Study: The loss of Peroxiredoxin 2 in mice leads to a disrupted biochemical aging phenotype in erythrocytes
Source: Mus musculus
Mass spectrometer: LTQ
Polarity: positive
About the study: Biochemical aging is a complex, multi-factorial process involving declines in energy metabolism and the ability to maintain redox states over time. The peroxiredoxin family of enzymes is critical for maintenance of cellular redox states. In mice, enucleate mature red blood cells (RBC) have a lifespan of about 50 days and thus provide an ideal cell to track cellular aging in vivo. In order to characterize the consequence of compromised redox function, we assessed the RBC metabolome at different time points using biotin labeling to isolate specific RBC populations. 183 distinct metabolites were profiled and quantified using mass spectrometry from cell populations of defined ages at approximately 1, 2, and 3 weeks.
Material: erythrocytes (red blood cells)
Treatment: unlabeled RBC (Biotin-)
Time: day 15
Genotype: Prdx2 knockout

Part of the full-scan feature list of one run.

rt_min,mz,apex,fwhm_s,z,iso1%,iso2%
5.69,484.3,3.2e4,5,-,-,-
5.69,501.8,3.0e4,4,-,-,-
5.69,876.5,3.0e4,2,-,-,-
5.69,342.2,2.9e4,4,-,-,-
5.69,797.5,2.5e4,3,-,-,-
5.69,902.5,2.3e4,4,-,-,-
5.69,301.3,2.2e4,5,-,-,-
5.69,295.2,2.1e4,3,-,-,-
5.69,520.2,2.1e4,3,-,-,-
5.69,491.2,2.0e4,4,-,-,-
5.69,874.5,2.0e4,3,-,-,-
5.69,511.6,1.8e4,5,-,-,-
5.69,515.4,1.7e4,2,-,-,-
5.69,504.4,1.6e4,8,-,-,-
5.69,422.2,1.5e4,3,-,-,-
5.69,508.4,1.4e4,11,-,-,-
5.69,908.2,1.2e4,6,-,-,-
5.69,242.3,1.1e4,4,-,-,-
5.70,773.4,4.6e4,5,1,43,-
5.70,431.3,3.8e4,2,-,-,-
5.70,251.1,2.6e4,5,-,-,-
5.70,363.2,2.6e4,4,-,-,-
5.70,367.3,2.5e4,5,-,-,-
5.70,858.6,2.4e4,7,-,-,-
5.70,348.2,2.4e4,5,-,-,-
5.70,379.4,2.2e4,5,-,-,-
5.70,328.3,2.1e4,4,-,-,-
5.70,676.5,2.1e4,3,-,-,-
5.70,662.3,2.0e4,4,-,-,-
5.70,364.2,1.9e4,4,-,-,-
5.70,846.5,1.8e4,8,-,-,-
5.70,495.2,1.6e4,5,-,-,-
5.70,623.0,1.5e4,4,-,-,-
5.70,879.5,1.4e4,7,-,-,-
5.70,610.2,1.2e4,3,-,-,-
5.70,829.5,8.0e4,6,1,83,-
5.70,826.7,5.2e4,4,-,-,-
5.70,772.6,4.9e4,4,-,-,-
5.70,809.6,4.3e4,13,-,-,-
5.70,853.9,4.3e4,2,-,-,-
5.70,824.5,3.8e4,3,-,-,-
5.70,428.1,3.3e4,2,-,-,-
5.70,850.3,3.2e4,5,-,-,-
5.70,769.3,2.6e4,3,-,-,-
5.70,345.2,2.5e4,5,-,-,-
5.70,490.3,2.0e4,4,-,-,-
5.70,366.2,1.8e4,4,-,-,-
5.70,514.2,1.7e4,2,-,-,-
5.70,748.5,1.6e4,4,-,-,-
5.70,465.3,1.6e4,3,-,-,-
5.70,293.3,1.6e4,6,-,-,-
5.70,915.0,1.6e4,3,-,-,-
5.70,867.2,1.4e4,2,-,-,-
5.70,214.1,1.3e4,6,-,-,-
5.70,907.7,1.2e4,3,-,-,-
5.71,727.6,5.9e4,5,-,-,-
5.71,482.2,4.6e4,4,-,-,-
5.71,346.2,4.0e4,3,-,-,-
5.71,729.6,3.4e4,5,-,-,-
5.71,743.5,3.1e4,4,1,55,-
5.71,512.1,2.7e4,4,-,-,-
5.71,770.4,2.6e4,5,-,-,-
5.71,848.6,2.6e4,4,-,-,-
5.71,803.8,2.1e4,2,-,-,-
5.71,677.6,2.0e4,3,-,-,-
5.71,561.4,1.7e4,1,-,-,-
5.71,841.4,1.7e4,2,-,-,-
5.71,873.5,1.7e4,5,-,-,-
5.71,871.1,1.4e4,4,-,-,-
5.71,590.4,1.1e4,3,-,-,-
5.71,506.3,1.1e4,6,-,-,-
5.71,968.3,1.1e4,3,-,-,-
5.71,896.3,1.0e4,4,-,-,-
5.72,862.4,2.7e4,3,-,-,-
5.72,670.5,2.5e4,5,-,-,-
5.72,775.4,2.2e4,5,-,-,-
5.72,591.6,1.9e4,4,-,-,-
5.72,903.6,1.8e4,7,-,-,-
5.72,648.3,1.7e4,6,-,-,-
5.72,592.3,1.6e4,3,-,-,-
5.72,493.3,1.4e4,4,-,-,-
5.72,488.4,1.4e4,4,-,-,-
5.72,660.1,1.3e4,2,-,-,-
5.72,650.5,1.3e4,3,-,-,-
5.72,786.5,5.0e4,7,-,-,-
5.72,835.6,4.8e4,6,-,-,-
5.72,798.5,4.6e4,4,1,67,-
5.72,644.6,3.5e4,4,-,-,-
5.72,751.5,3.3e4,4,-,-,-
5.72,672.5,2.7e4,5,-,-,-
5.72,881.5,1.6e4,7,-,-,-
5.72,687.2,1.4e4,4,-,-,-
5.72,617.7,1.3e4,9,-,-,-
5.73,811.3,7.8e4,4,-,-,-
5.73,690.4,5.1e4,4,-,-,-
5.73,633.7,2.8e4,2,1,52,-
5.73,589.5,2.5e4,4,-,-,-
5.73,434.5,2.1e4,4,-,-,-
5.73,649.5,1.8e4,4,-,-,-
5.73,747.6,1.4e4,6,-,-,-
5.74,530.7,8.5e4,2,1,36,-
5.74,406.4,5.4e4,3,-,-,-
5.74,831.7,3.4e4,8,-,-,-
5.74,845.3,3.2e4,2,-,-,-
5.74,489.3,2.8e4,6,-,-,-
5.74,819.2,2.4e4,7,-,-,-
5.74,678.4,1.4e4,5,-,-,-
5.74,702.2,1.4e4,2,-,-,-
5.74,619.7,1.2e4,2,-,-,-
5.74,647.4,1.1e4,3,-,-,-
5.74,399.2,6.5e4,3,-,-,-
5.74,801.7,5.3e4,5,-,-,-
5.74,822.6,4.5e4,4,-,-,-
5.74,841.8,4.1e4,4,-,-,-
5.74,800.5,3.1e4,5,-,-,-
5.74,788.5,2.8e4,5,-,-,-
5.74,692.3,2.4e4,8,-,-,-
5.74,774.2,2.2e4,6,-,-,-
5.74,730.5,2.0e4,6,-,-,-
5.74,669.5,1.6e4,4,-,-,-
5.74,645.6,1.1e4,4,-,-,-
5.75,643.6,6.0e4,4,-,-,-
5.75,836.4,5.0e4,7,-,-,-
5.75,553.5,3.8e4,2,1,56,-
5.75,831.3,3.4e4,4,-,-,-
5.75,415.3,2.4e4,2,-,-,-
5.75,502.5,2.2e4,10,-,-,-
5.75,639.4,2.1e4,5,-,-,-
5.75,863.9,1.3e4,4,-,-,-
5.75,771.5,1.2e4,3,-,-,-
5.76,718.4,7.6e4,4,1,61,19
5.76,728.6,4.2e4,6,-,-,-
5.76,818.4,3.7e4,5,-,-,-
5.76,688.4,1.9e4,2,-,-,-
5.76,295.2,1.8e4,5,-,-,-
5.76,852.9,1.6e4,3,-,-,-
5.76,646.5,1.2e4,2,-,-,-
5.76,336.8,3.7e4,9,-,-,-
5.76,860.5,2.8e4,2,1,44,-
5.76,850.2,2.8e4,4,-,-,-
5.76,913.8,1.4e4,3,-,-,-
5.76,621.1,1.2e4,5,-,-,-
5.76,630.3,1.1e4,5,-,-,-
5.77,408.4,4.2e4,3,-,-,-
5.77,435.5,3.7e4,4,-,-,-
5.77,423.2,3.6e4,3,-,-,-
5.77,349.3,2.8e4,4,-,-,-
5.77,427.7,2.6e4,4,-,-,-
5.77,780.5,2.6e4,3,-,-,-
5.77,446.3,2.6e4,2,-,-,-
5.77,416.3,2.1e4,5,-,-,-
5.77,436.3,2.1e4,3,-,-,-
5.77,821.7,2.1e4,2,-,-,-
5.77,695.7,1.9e4,4,-,-,-
5.77,848.2,1.8e4,7,-,-,-
5.77,866.6,1.8e4,3,-,-,-
5.77,862.8,1.6e4,1,-,-,-
5.77,640.3,1.5e4,2,-,-,-
5.77,336.0,1.1e4,4,-,-,-
5.77,701.4,1.0e4,4,-,-,-
5.78,638.2,6.5e4,3,-,-,-
5.78,445.3,4.8e4,3,-,-,-
5.78,830.8,4.8e4,3,-,-,-
5.78,501.6,4.0e4,4,-,-,-
5.78,854.9,3.0e4,4,-,-,-
5.78,829.2,2.5e4,4,-,-,-
5.78,364.3,2.3e4,3,-,-,-
5.78,878.3,2.1e4,5,-,-,-
5.78,843.0,2.0e4,6,-,-,-
5.78,304.2,1.9e4,6,-,-,-
5.78,297.3,1.9e4,5,-,-,-
5.78,337.3,1.5e4,3,-,-,-
5.78,497.1,1.4e4,4,-,-,-
5.78,550.6,1.4e4,2,-,-,-
5.78,499.3,1.2e4,2,-,-,-
5.78,890.3,1.2e4,4,-,-,-
5.78,543.4,1.1e4,5,-,-,-
5.78,374.2,1.1e4,4,-,-,-
5.78,344.0,6.2e4,3,-,-,-
5.78,369.4,4.6e4,10,-,-,-
5.78,841.5,4.4e4,4,1,76,-
5.78,482.3,3.1e4,3,-,-,-
5.78,859.6,2.6e4,3,-,-,-
5.78,211.1,2.4e4,9,-,-,-
5.78,368.2,2.2e4,5,-,-,-
5.78,481.5,2.1e4,4,-,-,-
5.78,809.2,2.1e4,3,-,-,-
5.78,232.1,2.0e4,6,-,-,-
5.78,100.2,1.9e4,13,-,-,-
5.78,316.2,1.7e4,4,-,-,-
5.78,302.1,1.6e4,4,-,-,-
5.78,287.2,1.1e4,11,-,-,-
5.79,307.0,5.4e4,5,-,-,-
5.79,196.0,3.9e4,15,-,-,-
5.79,345.1,3.1e4,6,-,-,-
5.79,164.2,3.0e4,8,-,-,-
5.79,213.1,2.1e4,10,-,-,-
5.79,402.3,1.7e4,4,-,-,-
5.79,342.5,1.7e4,5,-,-,-
5.79,296.2,1.5e4,3,-,-,-
5.79,123.1,1.5e4,11,-,-,-
5.79,523.4,1.3e4,3,-,-,-
5.79,235.1,1.2e4,11,-,-,-
5.79,438.4,1.2e4,2,-,-,-
5.79,505.4,1.1e4,6,-,-,-
5.80,871.7,4.5e4,4,-,-,-
5.80,362.2,3.0e4,8,-,-,-
5.80,343.3,3.0e4,5,-,-,-
5.80,585.1,2.5e4,2,-,-,-
5.80,158.2,1.9e4,4,-,-,-
5.80,386.4,1.8e4,13,-,-,-
5.80,500.3,1.7e4,2,-,-,-
5.80,587.5,1.5e4,5,-,-,-
5.80,311.2,1.1e4,7,-,-,-
5.80,233.0,1.1e4,4,-,-,-
5.80,282.8,1.1e4,3,-,-,-
5.80,525.9,7.8e4,2,1,33,27
5.80,467.2,7.3e4,3,1,36,-
5.80,868.5,7.3e4,6,1,65,-
5.80,186.1,3.2e4,9,-,-,-
5.80,207.0,3.1e4,13,-,-,-
5.80,114.2,2.7e4,12,-,-,-
5.80,496.1,2.1e4,4,-,-,-
5.80,300.2,1.9e4,8,-,-,-
5.80,267.2,1.6e4,6,-,-,-
5.80,238.3,1.3e4,5,-,-,-
5.80,141.1,1.2e4,4,-,-,-
5.81,172.3,4.8e4,7,-,-,-
5.81,871.1,3.9e4,2,-,-,-
5.81,209.0,3.7e4,8,-,-,-
5.81,361.4,3.6e4,9,-,-,-
5.81,189.1,2.3e4,13,-,-,-
5.81,148.2,2.2e4,7,-,-,-
5.81,219.1,1.4e4,4,-,-,-
5.81,318.3,1.2e4,10,-,-,-
5.81,379.6,1.2e4,3,-,-,-
5.81,608.4,1.1e4,7,-,-,-
5.81,309.2,1.1e4,6,-,-,-
5.81,265.3,1.1e4,9,-,-,-
5.82,204.2,6.2e4,9,-,-,-
5.82,197.0,4.0e4,15,-,-,-
5.82,246.1,2.6e4,7,-,-,-
5.82,532.1,2.5e4,4,-,-,-
5.82,723.4,1.2e4,5,-,-,-
5.82,840.5,6.5e4,6,-,-,-
5.82,838.2,3.7e4,4,-,-,-
5.82,853.8,2.7e4,2,-,-,-
5.82,229.2,2.1e4,9,-,-,-
5.82,240.2,2.1e4,9,-,-,-
5.82,400.3,2.0e4,7,-,-,-
5.82,247.2,1.8e4,8,-,-,-
5.82,241.2,1.6e4,6,-,-,-
5.82,386.2,1.6e4,5,-,-,-
5.82,290.1,1.4e4,10,-,-,-
5.82,293.3,1.1e4,6,-,-,-
5.83,453.4,5.2e4,4,-,-,-
5.83,208.2,3.5e4,11,-,-,-
5.83,192.1,2.3e4,7,-,-,-
5.83,284.2,2.3e4,2,-,-,-
5.83,605.9,2.0e4,2,-,-,-
5.83,314.3,1.6e4,10,-,-,-
5.84,200.9,6.2e4,14,-,-,-
5.84,375.4,6.1e4,3,1,36,-
5.84,160.3,3.0e4,6,-,-,-
5.84,502.1,2.3e4,4,-,-,-
5.84,332.2,2.1e4,4,-,-,-
5.84,155.1,2.1e4,7,-,-,-
5.84,255.2,1.9e4,11,-,-,-
5.84,875.0,1.9e4,5,-,-,-
5.84,352.5,1.9e4,5,-,-,-
5.84,585.3,1.5e4,3,-,-,-
5.84,452.4,1.5e4,5,-,-,-
5.84,865.7,1.4e4,6,-,-,-
5.84,222.1,1.4e4,6,-,-,-
5.84,826.6,8.2e4,2,-,-,-
5.84,825.7,4.8e4,6,-,-,-
5.84,763.5,4.4e4,4,1,43,-
5.84,435.2,3.1e4,6,-,-,-
5.84,796.8,2.8e4,5,-,-,-
5.84,256.2,2.1e4,6,-,-,-
5.84,864.7,1.6e4,2,-,-,-
5.84,258.2,1.5e4,5,-,-,-
5.84,880.0,1.4e4,4,-,-,-
5.84,312.2,1.3e4,5,-,-,-
5.84,274.2,1.3e4,6,-,-,-
5.84,260.1,1.2e4,10,-,-,-
5.84,347.2,1.1e4,6,-,-,-
5.85,897.5,6.4e4,4,1,55,-
5.85,900.5,2.9e4,3,-,-,-
5.85,273.2,2.8e4,5,-,-,-
5.85,357.3,2.6e4,4,-,-,-
5.85,645.7,2.3e4,3,-,-,-
5.85,245.2,2.1e4,9,-,-,-
5.85,346.2,2.0e4,7,-,-,-
5.85,539.3,1.9e4,3,-,-,-
5.85,215.2,1.9e4,10,-,-,-
5.85,598.2,1.8e4,2,-,-,-
5.85,220.1,1.6e4,10,-,-,-
5.85,226.3,1.6e4,9,-,-,-
5.85,348.1,1.1e4,9,-,-,-
5.86,840.3,5.6e4,2,-,-,-
5.86,807.5,5.1e4,3,-,-,-
5.86,410.0,4.7e4,3,-,-,-
5.86,824.3,4.1e4,2,-,-,-
5.86,329.3,3.7e4,10,-,-,-
5.86,477.9,3.2e4,3,1,43,-
5.86,839.3,3.1e4,2,-,-,-
5.86,604.5,3.0e4,5,-,-,-
5.86,882.6,2.6e4,10,1,51,-
5.86,872.3,2.3e4,5,1,64,-
5.86,646.3,2.2e4,2,-,-,-
5.86,554.5,2.1e4,3,-,-,-
5.86,446.4,1.9e4,3,-,-,-
5.86,495.7,1.7e4,4,-,-,-
5.86,227.1,1.7e4,3,-,-,-
5.86,606.4,1.7e4,7,-,-,-
5.86,299.2,1.6e4,14,-,-,-
5.86,671.6,1.5e4,5,-,-,-
5.86,233.4,1.5e4,5,-,-,-
5.86,778.7,1.3e4,3,-,-,-
5.86,516.6,1.3e4,5,-,-,-
5.86,888.7,1.2e4,2,-,-,-
5.86,276.2,1.2e4,9,-,-,-
5.86,284.3,5.2e4,3,-,-,-
5.86,234.1,5.1e4,8,-,-,-
5.86,773.5,4.2e4,4,1,72,-
5.86,604.1,4.1e4,4,1,47,-
5.86,382.3,4.1e4,6,-,-,-
5.86,510.2,3.7e4,2,-,-,-
5.86,848.4,3.4e4,6,-,-,-
5.86,716.4,3.4e4,3,-,-,-
5.86,610.1,3.1e4,3,-,-,-
5.86,455.1,3.0e4,5,-,-,-
5.86,174.2,2.7e4,12,-,-,-
5.86,285.3,2.7e4,4,-,-,-
5.86,425.5,2.5e4,3,-,-,-
5.86,306.5,2.3e4,3,-,-,-
5.86,157.2,2.3e4,10,-,-,-
5.86,269.3,2.1e4,2,-,-,-
5.86,305.2,2.1e4,5,-,-,-
5.86,230.2,1.7e4,10,-,-,-
5.86,248.1,1.6e4,2,-,-,-
5.86,242.3,1.5e4,5,-,-,-
5.86,327.3,1.4e4,6,-,-,-
5.86,289.2,1.4e4,6,-,-,-
5.86,237.2,1.4e4,7,-,-,-
5.86,257.2,1.4e4,10,-,-,-
5.86,677.6,1.3e4,5,-,-,-
5.86,439.2,1.3e4,5,-,-,-
5.86,259.2,1.2e4,3,-,-,-
5.86,754.4,1.2e4,4,-,-,-
5.86,250.2,1.1e4,10,-,-,-
5.86,525.4,1.0e4,3,-,-,-
5.87,180.3,9.0e4,6,-,-,-
5.87,867.8,5.2e4,4,-,-,-
5.87,601.5,3.9e4,2,1,27,-
5.87,210.1,3.8e4,12,-,-,-
5.87,190.2,2.8e4,7,-,-,-
5.87,754.8,2.7e4,3,-,-,-
5.87,124.2,2.4e4,7,-,-,-
5.87,836.5,2.4e4,6,-,-,-
5.87,902.6,2.3e4,4,1,87,-
5.87,188.1,2.2e4,6,-,-,-
5.87,388.2,2.2e4,4,-,-,-
5.87,179.1,2.1e4,7,-,-,-
5.87,511.2,2.1e4,3,-,-,-
5.87,193.1,1.7e4,6,-,-,-
5.87,928.6,1.5e4,4,-,-,-
5.87,380.2,1.4e4,3,-,-,-
5.87,719.7,1.3e4,2,-,-,-
5.87,658.3,1.1e4,5,-,-,-
5.88,149.0,5.3e4,7,-,-,-
5.88,200.1,5.1e4,10,-,-,-
5.88,168.1,4.0e4,11,-,-,-
5.88,224.1,3.7e4,2,-,-,-
5.88,223.0,3.4e4,3,-,-,-
5.88,838.6,3.1e4,5,-,-,-
5.88,870.2,2.7e4,3,-,-,-
5.88,625.6,2.2e4,5,-,-,-
5.88,675.9,2.1e4,2,-,-,-
5.88,579.5,1.9e4,4,-,-,-
5.88,280.1,1.9e4,9,-,-,-
5.88,178.2,1.7e4,10,-,-,-
5.88,379.3,1.6e4,5,-,-,-
5.88,228.2,1.5e4,7,-,-,-
5.88,559.7,1.4e4,2,-,-,-
5.88,666.0,1.4e4,7,-,-,-
5.88,340.5,1.3e4,5,-,-,-
5.88,249.2,1.3e4,11,-,-,-
5.88,244.2,1.3e4,4,-,-,-
5.88,381.4,1.3e4,8,-,-,-
5.88,221.1,1.2e4,9,-,-,-
5.88,144.2,1.1e4,6,-,-,-
5.88,198.1,8.7e4,15,-,-,-
5.88,453.9,6.9e4,3,-,-,-
5.88,786.8,6.9e4,2,-,-,-
5.88,129.1,4.4e4,11,-,-,-
5.88,497.5,3.0e4,3,-,-,-
5.88,217.2,3.0e4,5,-,-,-
5.88,675.0,3.0e4,3,-,-,-
